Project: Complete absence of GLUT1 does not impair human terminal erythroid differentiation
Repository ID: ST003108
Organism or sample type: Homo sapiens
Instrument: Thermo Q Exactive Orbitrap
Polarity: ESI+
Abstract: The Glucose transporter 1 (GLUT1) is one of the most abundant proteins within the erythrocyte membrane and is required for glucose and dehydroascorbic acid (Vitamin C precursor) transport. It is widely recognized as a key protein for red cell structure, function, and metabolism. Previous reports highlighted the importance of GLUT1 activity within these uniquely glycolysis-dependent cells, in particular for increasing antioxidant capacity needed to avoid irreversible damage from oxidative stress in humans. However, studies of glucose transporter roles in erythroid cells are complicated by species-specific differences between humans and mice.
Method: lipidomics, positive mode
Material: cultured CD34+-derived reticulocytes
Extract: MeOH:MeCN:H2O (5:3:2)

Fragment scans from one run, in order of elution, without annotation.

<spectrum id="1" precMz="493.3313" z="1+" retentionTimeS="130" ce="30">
<mz>392.162 363.195 325.145 307.132 269.081 251.070 218.966 117.857 92.107 92.102 59.061 57.071</mz>
<intensity>273 338 447 854 975 833 255 239 340 1000 943 360</intensity>
</spectrum>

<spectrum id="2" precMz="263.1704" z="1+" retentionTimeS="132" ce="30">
<mz>243.814 179.076 161.066 159.017 137.029 132.138 119.019 116.071 113.874 101.009 93.938</mz>
<intensity>54 454 1000 71 205 272 705 124 54 205 47</intensity>
</spectrum>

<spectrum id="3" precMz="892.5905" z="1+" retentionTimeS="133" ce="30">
<mz>616.295 475.243 184.073 63.941</mz>
<intensity>196 188 1000 155</intensity>
</spectrum>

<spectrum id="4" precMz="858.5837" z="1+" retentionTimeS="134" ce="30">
<mz>675.515 478.252 455.503 390.028 285.736 184.073 92.104 88.063</mz>
<intensity>419 73 74 67 70 1000 204 63</intensity>
</spectrum>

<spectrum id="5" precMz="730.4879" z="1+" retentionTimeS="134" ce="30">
<mz>545.274 379.211 323.148 184.073 92.103</mz>
<intensity>233 652 724 571 1000</intensity>
</spectrum>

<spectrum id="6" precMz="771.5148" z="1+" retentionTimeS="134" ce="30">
<mz>494.753 291.268 137.161 92.104 59.064 59.061</mz>
<intensity>180 188 138 268 188 1000</intensity>
</spectrum>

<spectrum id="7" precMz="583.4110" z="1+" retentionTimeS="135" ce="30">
<mz>481.994 449.245 275.207 177.062 59.061 53.051</mz>
<intensity>246 236 204 189 1000 174</intensity>
</spectrum>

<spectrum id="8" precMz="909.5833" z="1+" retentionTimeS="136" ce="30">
<mz>187.874 113.968 93.886 92.103</mz>
<intensity>414 450 410 1000</intensity>
</spectrum>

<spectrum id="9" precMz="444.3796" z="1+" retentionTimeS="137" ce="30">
<mz>318.212 154.041 148.870 59.061</mz>
<intensity>95 88 85 1000</intensity>
</spectrum>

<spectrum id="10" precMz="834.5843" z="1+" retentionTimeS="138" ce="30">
<mz>275.677 184.073 114.370 92.104 86.097 74.153</mz>
<intensity>56 1000 48 117 90 47</intensity>
</spectrum>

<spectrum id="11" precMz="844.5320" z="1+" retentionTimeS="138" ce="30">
<mz>807.037 556.440 509.760 508.330 481.960 341.304 221.997 184.073 95.086 92.101 86.026 59.089</mz>
<intensity>219 180 210 204 206 301 180 1000 228 668 167 144</intensity>
</spectrum>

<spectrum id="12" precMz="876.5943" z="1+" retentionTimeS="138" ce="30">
<mz>872.544 184.073 166.902 121.124 92.105 92.100 86.097</mz>
<intensity>126 1000 120 96 131 121 97</intensity>
</spectrum>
